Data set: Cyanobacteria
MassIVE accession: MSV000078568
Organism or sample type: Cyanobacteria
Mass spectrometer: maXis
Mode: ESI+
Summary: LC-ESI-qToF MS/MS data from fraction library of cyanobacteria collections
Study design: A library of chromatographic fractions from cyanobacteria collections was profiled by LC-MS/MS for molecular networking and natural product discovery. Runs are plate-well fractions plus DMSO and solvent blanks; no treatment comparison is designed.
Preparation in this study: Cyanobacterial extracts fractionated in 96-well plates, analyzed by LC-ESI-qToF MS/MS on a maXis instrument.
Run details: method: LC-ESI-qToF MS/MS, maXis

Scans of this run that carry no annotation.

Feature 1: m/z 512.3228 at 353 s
107.082 100
120.039 84
132.084 59
137.060 52
165.010 89
223.128 54
230.071 63
273.973 66
313.271 60
314.165 63
342.147 55
460.190 61
480.300 77
510.754 56

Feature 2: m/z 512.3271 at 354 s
256.117 37
331.286 57
339.231 45
416.243 44
451.275 37
482.242 41
486.142 42
488.137 40
506.262 60
508.261 100
509.257 53
510.241 51
510.278 39
510.769 34

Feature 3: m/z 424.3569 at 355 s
183.076 71
184.070 73
186.065 66
195.066 68
229.139 69
230.968 73
261.006 74
266.087 78
304.159 70
313.664 68
347.223 100
392.232 88
405.264 70
415.210 66

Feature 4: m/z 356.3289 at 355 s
131.026 19
139.085 15
201.101 17
203.100 14
218.131 33
220.128 19
266.100 14
269.169 15
279.191 100
280.198 16
306.210 14
323.216 36
354.238 15
354.246 17

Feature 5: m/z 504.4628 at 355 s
415.294 35
429.313 25
442.193 24
444.188 25
446.244 53
484.749 21
496.197 20
498.193 100
499.194 48
500.198 72
501.200 44
502.196 30
502.274 66
502.326 20

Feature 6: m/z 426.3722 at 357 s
131.002 23
265.143 37
282.810 25
287.234 24
293.166 23
347.215 100
361.246 24
364.111 25
369.277 27
394.208 23
396.008 25
398.266 30
423.710 26
424.247 40

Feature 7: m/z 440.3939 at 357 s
128.026 38
129.031 32
142.076 32
155.028 31
166.123 33
168.038 31
184.053 64
184.116 38
185.078 51
202.105 50
225.181 34
408.265 100
409.265 61
410.264 45

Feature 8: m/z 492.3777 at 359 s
214.084 49
241.106 33
269.124 44
279.194 30
318.084 84
320.084 35
332.097 32
445.234 33
460.183 44
474.230 38
476.241 30
490.216 37
490.267 100
490.321 40

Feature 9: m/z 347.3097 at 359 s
105.072 21
147.083 21
158.959 22
176.997 21
199.011 22
234.069 22
275.194 31
291.112 23
307.096 23
307.187 100
322.782 21
326.054 23
336.126 24
345.205 46

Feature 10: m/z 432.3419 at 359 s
74.955 51
123.086 51
141.053 50
145.085 49
179.070 100
191.178 49
196.094 72
232.019 54
236.131 62
278.903 68
348.655 59
349.245 50
358.287 51
430.262 53

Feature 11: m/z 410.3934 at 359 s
155.025 60
156.032 10
157.022 20
172.051 14
173.052 9
174.049 15
183.055 12
238.062 11
262.146 8
329.162 8
378.218 100
379.222 34
380.217 32
381.214 16

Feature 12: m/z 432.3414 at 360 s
178.085 65
179.068 100
196.098 57
226.946 56
386.266 62
402.259 84

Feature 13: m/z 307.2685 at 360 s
165.132 49
177.169 58
189.085 56
202.052 52
214.881 49
221.035 56
222.033 52
226.080 50
242.769 45
245.041 54
275.202 45
277.211 100
287.737 58
305.155 49

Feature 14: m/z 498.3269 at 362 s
157.103 10
182.034 24
200.047 28
224.045 11
277.052 10
410.203 13
428.162 12
432.226 26
442.200 9
450.191 9
464.299 29
465.303 13
496.199 100
496.286 34

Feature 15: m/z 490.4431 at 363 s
123.079 49
220.095 34
227.123 33
234.110 49
241.104 45
242.113 33
277.077 42
279.191 38
294.176 65
313.266 59
320.081 33
424.181 38
458.185 36
488.297 100

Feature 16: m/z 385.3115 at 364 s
146.060 61
201.075 14
207.069 14
235.126 38
250.155 14
275.190 20
332.234 15
335.073 14
347.219 36
348.212 18
349.235 100
350.233 36
351.238 18
383.199 18

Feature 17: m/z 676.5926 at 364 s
180.097 60
181.109 54
235.104 55
326.665 63
397.260 54
404.220 100
413.259 71
433.264 59
502.250 83
521.796 56
661.427 57
673.382 97
674.277 61
674.369 54

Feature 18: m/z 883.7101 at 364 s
374.161 4
431.259 4
432.227 100
433.230 33
434.223 27
435.229 6
435.285 6
474.237 76
475.239 19
476.234 23
477.238 15
478.241 7
480.283 7
812.456 6

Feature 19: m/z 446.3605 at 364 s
100.039 36
157.028 38
163.073 38
167.059 36
176.071 38
210.118 37
212.128 100
395.122 36
409.185 36
411.266 53
416.271 39
418.295 39
433.096 39
444.309 63

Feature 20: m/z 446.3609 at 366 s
147.035 46
163.073 100
194.034 43
206.043 39
212.129 71
235.264 41
267.143 40
269.232 41
277.224 39
284.235 40
299.028 45
419.172 40
428.310 41
444.312 66

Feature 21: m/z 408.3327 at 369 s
152.069 16
155.025 25
172.051 36
266.146 12
339.252 17
344.156 12
346.233 19
358.240 16
378.219 100
379.224 12
380.218 17
405.259 13
406.262 19
406.337 12

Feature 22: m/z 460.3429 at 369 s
148.108 56
150.069 59
160.035 64
189.170 69
220.893 72
238.093 58
257.116 60
310.999 67
323.073 64
348.221 60
379.333 67
383.187 68
422.246 59
458.300 100

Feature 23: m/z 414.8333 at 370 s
69.034 38
133.064 42
157.074 60
220.169 53
232.131 45
274.158 40
317.156 40
335.154 56
353.684 43
381.225 44
381.252 70
412.242 50
413.194 51
413.270 100

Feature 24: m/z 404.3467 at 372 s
138.092 12
148.076 23
166.081 17
198.056 13
236.200 44
278.212 58
279.218 18
280.212 13
281.133 13
310.232 15
371.268 100
372.268 30
382.699 12
402.265 13

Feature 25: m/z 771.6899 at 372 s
233.156 46
329.119 48
335.197 100
356.219 55
379.223 47
389.247 53
432.222 47
581.317 48
617.221 53
644.324 47
722.348 56
737.275 47
769.330 53
769.447 79

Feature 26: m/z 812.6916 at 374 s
107.093 62
111.037 51
168.064 54
200.060 53
249.147 53
263.113 62
269.147 54
317.201 58
344.144 55
362.135 51
497.098 52
586.206 53
690.370 100
750.466 61

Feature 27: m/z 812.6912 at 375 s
227.129 82
246.120 80
267.199 100
318.223 92
452.176 82
468.224 97
474.242 90
490.233 85
547.261 89
587.803 97
693.422 100
695.431 92
751.476 84
810.565 92

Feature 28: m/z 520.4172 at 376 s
148.108 24
168.041 18
295.129 16
325.157 17
328.719 22
417.183 17
429.314 21
438.146 17
490.757 17
498.674 16
517.318 28
517.763 24
518.250 26
518.306 100

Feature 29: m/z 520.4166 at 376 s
148.045 90
168.016 76
183.054 76
186.112 81
210.127 85
223.137 87
294.033 77
342.180 94
372.170 100
387.205 77
390.202 89
429.310 82
517.705 82
518.305 98

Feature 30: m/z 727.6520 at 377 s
164.070 68
174.076 75
179.118 73
199.099 68
223.176 75
257.144 83
307.193 68
332.070 68
361.236 68
436.228 72
474.235 68
488.305 69
501.317 100
687.861 83

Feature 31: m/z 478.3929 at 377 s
146.057 68
157.024 42
164.075 29
165.013 35
166.089 35
167.005 54
222.048 29
238.022 36
273.128 32
432.266 37
444.193 100
447.201 29
475.246 42
476.248 72

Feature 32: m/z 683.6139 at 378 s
151.111 67
156.073 71
157.101 60
185.125 66
198.118 63
339.278 70
349.232 100
385.207 76
396.286 61
526.247 61
540.011 61
564.250 62
565.251 87
597.323 85

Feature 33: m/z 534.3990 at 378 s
134.064 68
143.081 63
147.047 61
150.811 56
165.012 100
186.992 62
239.291 59
353.700 64
379.282 63
408.251 75
437.172 59
471.217 59
532.281 62
532.436 63

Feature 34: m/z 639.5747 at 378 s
123.084 17
148.110 100
179.086 17
217.054 20
303.149 17
353.296 20
373.165 17
416.261 36
437.247 33
511.126 19
523.302 26
555.343 21
574.120 18
578.258 18

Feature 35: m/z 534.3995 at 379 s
93.890 52
146.062 71
150.035 48
165.007 48
203.083 48
296.056 53
296.165 51
296.306 49
408.242 58
424.240 89
449.261 47
474.233 91
476.242 100
531.436 49

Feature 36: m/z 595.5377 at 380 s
155.066 68
187.074 69
199.147 74
211.150 79
233.096 72
305.153 71
366.027 71
393.250 69
414.724 72
442.233 71
470.233 71
509.272 100
542.692 78
592.399 93

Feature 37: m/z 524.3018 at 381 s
154.087 33
178.048 66
212.093 31
238.110 29
246.072 34
247.076 40
256.124 31
261.178 38
267.036 33
270.127 66
279.191 35
521.302 28
522.241 100
522.609 42

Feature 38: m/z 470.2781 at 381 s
185.033 36
187.031 33
207.170 24
213.030 36
213.107 24
214.043 29
230.057 82
311.276 24
338.268 35
436.225 100
437.226 88
438.221 26
442.188 59
468.283 35

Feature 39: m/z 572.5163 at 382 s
194.085 53
223.170 42
292.237 43
313.157 42
322.139 58
424.690 52
485.339 40
500.262 58
506.258 91
508.261 65
542.353 100
569.282 56
570.306 50
570.826 42

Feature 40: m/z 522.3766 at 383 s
160.118 28
206.077 37
207.153 30
240.123 53
246.074 58
251.209 31
265.259 30
279.188 41
360.117 29
476.289 36
519.302 37
520.241 100
520.283 58
520.793 29

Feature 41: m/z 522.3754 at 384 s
146.067 42
147.081 27
183.103 27
200.049 26
246.073 38
279.190 56
310.196 28
313.129 27
430.308 58
478.371 28
503.297 27
520.248 100
520.266 69
520.278 63

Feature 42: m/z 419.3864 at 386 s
93.059 62
136.111 53
155.073 59
166.092 54
180.101 76
207.173 59
293.149 64
322.740 73
368.265 54
386.270 100
386.669 58
388.722 57
391.205 54
417.224 89

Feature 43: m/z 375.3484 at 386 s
147.079 31
177.016 34
221.119 86
248.131 39
250.129 38
259.166 39
263.158 37
277.181 39
290.185 51
359.218 100
360.223 76
363.732 36
373.164 51
373.230 50

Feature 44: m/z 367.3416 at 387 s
111.004 46
112.012 49
195.097 100
196.105 92
211.091 35
223.169 19
225.111 46
226.112 24
237.109 25
263.113 23
263.179 25
349.236 26
350.244 24
365.231 45

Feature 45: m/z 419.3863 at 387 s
121.066 37
155.066 64
178.052 36
180.101 100
224.191 32
247.136 32
265.984 35
331.213 33
332.184 30
333.178 42
351.262 32
370.709 33
386.265 92
412.737 36

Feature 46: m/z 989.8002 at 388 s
192.101 3
449.311 2
474.254 2
490.261 3
502.317 2
504.253 2
506.264 100
507.269 28
508.261 43
509.265 9
510.275 3
522.232 4
524.248 2
633.833 2

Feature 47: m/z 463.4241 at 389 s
95.079 26
160.120 24
203.163 25
215.091 27
239.060 24
327.915 27
342.036 23
363.216 33
373.249 26
403.360 30
414.181 29
430.062 25
460.257 100
461.257 36

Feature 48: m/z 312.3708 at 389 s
113.101 5
130.120 6
139.115 6
147.083 6
207.176 5
235.208 8
263.132 5
277.174 5
278.187 10
280.150 6
280.262 100
281.265 25
299.899 5
310.662 6

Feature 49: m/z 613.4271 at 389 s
105.072 27
229.103 27
363.220 35
403.290 28
451.651 28
470.367 29
496.260 36
501.767 27
506.234 52
507.237 31
537.247 66
538.249 34
569.274 100
570.279 96

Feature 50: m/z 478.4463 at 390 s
154.001 19
160.077 19
180.073 31
285.135 20
329.195 29
408.231 26
422.217 21
434.256 100
435.261 29
438.248 32
448.273 23
449.280 29
461.216 22
476.256 27

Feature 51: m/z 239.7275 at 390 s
143.067 35
147.069 34
153.092 54
154.109 90
162.977 50
163.158 33
183.073 34
204.117 49
214.117 33
218.136 100
223.164 30
225.147 75
227.131 30
230.116 34

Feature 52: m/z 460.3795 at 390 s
105.069 45
176.063 52
187.044 55
199.098 46
247.204 52
337.159 58
363.210 58
377.190 90
408.266 49
433.200 53
456.022 48
457.338 55
458.203 100
458.252 98

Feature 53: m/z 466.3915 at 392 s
145.068 8
177.059 8
213.030 8
230.054 8
230.091 9
434.245 6
436.226 21
436.257 13
438.212 9
448.254 6
463.260 39
463.305 100
464.263 10
464.307 58

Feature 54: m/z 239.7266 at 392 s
143.073 29
151.091 38
159.118 26
165.105 40
191.104 31
195.174 27
196.110 33
199.091 34
204.115 30
218.134 100
225.143 73
227.084 27
227.129 35
228.129 29

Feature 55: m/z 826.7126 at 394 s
466.254 18
612.361 15
704.388 73
705.391 39
707.434 100
708.440 45
709.450 16
725.440 16
726.443 16
764.491 60
765.497 38
782.462 25
808.484 32
809.484 25

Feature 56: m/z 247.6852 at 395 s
92.057 36
119.086 33
129.085 36
135.050 31
139.033 37
142.045 31
149.076 33
161.091 32
165.019 31
165.059 31
166.048 39
239.014 37
239.114 100
240.123 33

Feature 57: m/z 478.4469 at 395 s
213.067 19
226.031 14
245.116 14
262.152 14
329.201 26
339.191 13
340.140 13
408.229 13
434.255 78
435.263 19
449.280 40
450.240 28
454.218 15
476.234 100

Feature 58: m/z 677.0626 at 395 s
239.112 5
249.122 7
375.247 5
406.255 5
442.240 6
457.251 100
457.751 49
458.250 73
458.751 30
459.248 37
459.751 7
460.252 11
476.221 4
675.412 5

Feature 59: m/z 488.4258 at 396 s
98.008 19
130.020 31
143.040 20
146.059 28
177.113 21
232.093 100
233.079 52
248.087 22
251.088 66
349.201 20
453.251 36
454.254 91
486.284 31
486.332 36

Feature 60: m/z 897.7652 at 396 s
460.258 100
461.261 21
462.257 24
463.259 8
826.491 2
827.499 2
